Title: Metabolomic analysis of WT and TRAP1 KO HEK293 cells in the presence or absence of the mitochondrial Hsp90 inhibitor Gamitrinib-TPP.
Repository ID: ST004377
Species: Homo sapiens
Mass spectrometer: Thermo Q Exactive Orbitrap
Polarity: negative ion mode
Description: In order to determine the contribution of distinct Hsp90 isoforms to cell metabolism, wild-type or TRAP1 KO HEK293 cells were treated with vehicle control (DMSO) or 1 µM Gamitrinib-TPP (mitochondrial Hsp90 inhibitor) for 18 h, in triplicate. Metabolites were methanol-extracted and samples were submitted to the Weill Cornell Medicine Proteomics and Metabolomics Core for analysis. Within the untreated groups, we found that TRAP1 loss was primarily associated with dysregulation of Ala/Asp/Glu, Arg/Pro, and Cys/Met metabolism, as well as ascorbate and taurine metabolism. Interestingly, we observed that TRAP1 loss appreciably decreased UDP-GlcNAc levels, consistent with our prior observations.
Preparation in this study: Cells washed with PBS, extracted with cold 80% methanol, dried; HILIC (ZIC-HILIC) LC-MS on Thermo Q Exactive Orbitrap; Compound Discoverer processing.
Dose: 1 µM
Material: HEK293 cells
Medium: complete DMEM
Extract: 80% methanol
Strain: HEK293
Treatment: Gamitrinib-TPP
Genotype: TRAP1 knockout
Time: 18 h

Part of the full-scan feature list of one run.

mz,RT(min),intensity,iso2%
84.009,19.95,4.3e4,-
103.004,19.98,1.8e5,-
72.993,19.98,8.6e4,-
102.020,19.98,6.8e4,-
88.988,19.98,5.4e4,-
96.009,19.98,4.8e4,-
89.025,19.98,3.7e4,-
118.999,19.98,2.7e4,-
130.015,19.98,2.6e4,-
165.986,20.00,1.0e5,-
113.036,20.00,3.3e4,-
75.009,20.09,2.9e5,-
100.004,20.09,3.5e4,-
99.020,20.11,5.9e4,-
97.041,20.11,4.0e4,-
89.025,20.14,6.3e4,-
114.020,20.16,2.0e5,-
155.002,20.18,3.2e5,-
125.036,20.18,6.8e4,-
92.026,20.18,4.6e4,-
103.999,20.18,3.4e4,-
103.004,20.21,1.6e5,-
96.009,20.21,1.0e5,-
97.041,20.23,8.3e4,-
115.015,20.23,3.3e4,-
116.929,20.25,1.6e5,-
172.958,20.27,1.3e5,-
116.035,20.27,1.0e5,-
136.052,20.30,6.1e4,-
127.015,20.37,5.7e4,-
146.966,20.39,1.1e5,-
95.025,20.41,9.8e4,-
113.036,20.43,1.8e5,-
97.041,20.43,1.4e5,-
92.026,20.43,1.1e5,-
114.936,20.46,2.6e4,-
172.958,20.53,2.1e5,-
102.020,20.55,1.6e5,-
145.963,20.55,6.7e4,-
283.265,20.73,8.5e4,-
114.936,20.96,3.2e4,-
174.947,21.01,4.2e5,-
116.929,21.01,1.5e5,-
191.020,21.01,1.1e5,-
176.984,21.01,1.1e5,-
232.980,21.01,1.1e5,-
216.929,21.01,1.0e5,-
255.233,21.01,8.9e4,-
100.986,21.01,8.2e4,-
181.947,21.01,6.8e4,-
173.958,21.01,6.7e4,-
120.038,21.01,5.8e4,-
260.976,21.01,5.1e4,-
204.971,21.01,4.7e4,-
252.924,21.01,4.3e4,-
167.020,21.01,4.3e4,-
219.176,21.01,4.0e4,-
134.973,21.01,3.8e4,-
116.973,21.01,3.7e4,-
208.935,21.01,3.7e4,-
125.025,21.01,2.6e4,-
118.952,21.01,2.4e4,-
132.946,21.01,2.4e4,-
194.947,21.03,1.1e5,-
181.010,21.03,9.6e4,-
142.020,21.03,8.2e4,-
156.991,21.03,7.3e4,-
156.999,21.03,6.8e4,-
136.991,21.03,6.2e4,-
194.906,21.03,6.1e4,-
217.003,21.03,5.4e4,-
256.992,21.03,5.4e4,-
201.026,21.03,5.4e4,-
328.925,21.03,5.2e4,-
95.980,21.03,5.0e4,-
238.892,21.03,5.0e4,-
143.992,21.03,4.2e4,-
76.970,21.03,4.1e4,-
92.975,21.03,4.1e4,-
406.903,21.03,4.1e4,-
146.025,21.03,4.0e4,-
130.957,21.03,3.9e4,-
135.945,21.03,3.9e4,-
156.005,21.03,3.9e4,-
96.978,21.03,3.6e4,-
250.948,21.03,3.5e4,-
200.955,21.03,3.4e4,-
214.981,21.03,3.3e4,-
254.961,21.03,2.9e4,-
172.970,21.03,2.7e4,-
198.918,21.03,2.7e4,-
143.071,21.03,2.4e4,-
218.941,21.07,1.0e5,-
394.005,21.09,4.0e5,-
112.986,21.09,3.8e5,-
197.976,21.09,3.8e5,-
230.986,21.09,3.7e5,-
239.060,21.09,3.5e5,-
215.983,21.09,3.0e5,-
88.988,21.09,2.8e5,-
89.043,21.09,2.5e5,-
80.917,21.09,2.5e5,-
397.963,21.09,2.4e5,-
184.961,21.09,2.1e5,-
449.972,21.09,2.1e5,-
234.981,21.09,2.1e5,-
373.999,21.09,2.1e5,-
142.015,21.09,2.0e5,-
92.012,21.09,2.0e5,-
78.919,21.09,1.8e5,-
247.973,21.09,1.8e5,-
182.989,21.09,1.5e5,-
187.036,21.09,1.4e5,-
143.010,21.09,1.3e5,-
115.999,21.09,1.3e5,-
152.997,21.09,1.2e5,-
159.041,21.11,4.2e5,-
83.001,21.11,4.0e5,-
157.026,21.11,3.4e5,-
91.004,21.11,3.1e5,-
73.030,21.11,3.1e5,-
107.013,21.11,3.0e5,-
145.026,21.11,2.8e5,-
169.026,21.11,2.6e5,-
227.015,21.11,2.2e5,-
184.036,21.11,2.1e5,-
147.041,21.11,2.1e5,-
105.019,21.11,1.6e5,-
139.034,21.11,1.5e5,-
133.026,21.11,1.3e5,-
130.087,21.11,1.2e5,-
100.999,21.13,3.8e5,-
126.039,21.13,3.8e5,-
313.079,21.13,3.1e5,-
129.039,21.13,2.3e5,-
121.004,21.13,1.9e5,-
172.073,21.13,1.7e5,-
148.025,21.13,1.6e5,-
114.936,21.13,1.6e5,-
155.010,21.13,1.6e5,-
175.026,21.13,1.4e5,-
99.045,21.13,1.3e5,-
154.015,21.13,1.2e5,-
223.029,21.13,1.0e5,-
96.033,21.15,3.1e5,-
151.026,21.15,2.7e5,-
183.052,21.15,2.7e5,-
87.045,21.15,1.8e5,-
196.036,21.15,1.6e5,-
213.063,21.15,1.5e5,-
73.041,21.15,1.5e5,-
186.042,21.15,1.5e5,-
127.034,21.15,1.2e5,-
138.020,21.17,3.7e5,-
183.041,21.17,3.6e5,-
145.016,21.17,2.2e5,-
144.044,21.17,2.1e5,-
129.019,21.17,1.9e5,-
178.026,21.17,1.8e5,-
237.063,21.17,1.6e5,-
172.036,21.17,1.5e5,-
115.004,21.17,1.5e5,-
131.013,21.17,1.5e5,-
156.067,21.17,1.3e5,-
158.057,21.19,3.8e5,-
207.052,21.19,3.7e5,-
192.042,21.19,3.6e5,-
156.030,21.19,3.3e5,-
115.040,21.19,3.2e5,-
144.020,21.19,3.2e5,-
173.057,21.19,3.2e5,-
210.052,21.19,3.0e5,-
151.015,21.19,2.9e5,-
186.052,21.19,2.8e5,-
174.042,21.19,2.6e5,-
199.073,21.19,2.4e5,-
219.053,21.19,2.4e5,-
225.063,21.19,2.3e5,-
77.015,21.19,2.3e5,-
130.029,21.19,2.2e5,-
197.057,21.19,2.1e5,-
84.022,21.19,1.9e5,-
114.010,21.19,1.8e5,-
214.084,21.19,1.7e5,-
106.005,21.19,1.7e5,-
81.009,21.19,1.7e5,-
132.040,21.19,1.6e5,-
193.037,21.19,1.5e5,-
88.040,21.19,1.5e5,-
228.063,21.19,1.4e5,-
103.040,21.19,1.3e5,-
234.064,21.19,1.3e5,-
131.002,21.19,1.2e5,-
80.026,21.21,4.1e5,-
185.057,21.21,3.7e5,-
198.052,21.21,3.6e5,-
123.031,21.21,3.6e5,-
165.031,21.21,3.5e5,-
206.057,21.21,3.3e5,-
194.068,21.21,3.1e5,-
211.084,21.21,3.1e5,-
144.042,21.21,3.0e5,-
212.068,21.21,3.0e5,-
155.057,21.21,3.0e5,-
129.067,21.21,2.8e5,-
171.078,21.21,2.8e5,-
151.071,21.21,2.6e5,-
102.010,21.21,2.6e5,-
198.089,21.21,2.5e5,-
163.026,21.21,2.5e5,-
179.046,21.21,2.5e5,-
226.083,21.21,2.3e5,-
165.050,21.21,2.3e5,-
148.015,21.21,2.2e5,-
114.056,21.21,2.1e5,-
200.068,21.21,2.0e5,-
192.053,21.21,2.0e5,-
181.037,21.21,1.8e5,-
162.042,21.21,1.8e5,-
143.108,21.21,1.7e5,-
227.079,21.21,1.7e5,-
238.084,21.21,1.7e5,-
161.036,21.21,1.6e5,-
162.050,21.21,1.6e5,-
79.018,21.21,1.5e5,-
211.047,21.21,1.4e5,-
201.052,21.21,1.4e5,-
133.028,21.21,1.3e5,-
71.025,21.21,1.2e5,-
195.052,21.23,4.2e5,-
106.017,21.23,2.5e5,-
112.023,21.23,2.4e5,-
105.010,21.23,2.4e5,-
186.067,21.23,1.5e5,-
71.014,21.23,1.5e5,-
80.014,21.23,1.2e5,-
253.094,21.23,1.2e5,-
166.026,21.25,4.1e5,-
153.042,21.25,3.7e5,-
104.035,21.25,2.5e5,-
117.056,21.25,1.8e5,-
112.028,21.25,1.5e5,-
165.067,21.27,3.9e5,-
126.067,21.27,3.9e5,-
125.072,21.27,3.6e5,-
236.079,21.27,3.1e5,-
237.099,21.27,3.0e5,-
188.047,21.27,2.9e5,-
170.047,21.27,2.8e5,-
153.050,21.27,2.8e5,-
145.041,21.27,2.7e5,-
224.068,21.27,2.5e5,-
153.078,21.27,2.5e5,-
145.062,21.27,2.4e5,-
167.066,21.27,2.2e5,-
108.046,21.27,2.2e5,-
187.072,21.27,2.2e5,-
174.031,21.27,2.1e5,-
251.079,21.27,1.9e5,-
148.063,21.27,1.8e5,-
136.041,21.27,1.8e5,-
155.066,21.27,1.7e5,-
119.062,21.27,1.7e5,-
128.026,21.27,1.6e5,-
217.084,21.27,1.6e5,-
274.095,21.27,1.5e5,-
156.050,21.27,1.5e5,-
150.050,21.27,1.4e5,-
212.104,21.27,1.2e5,-
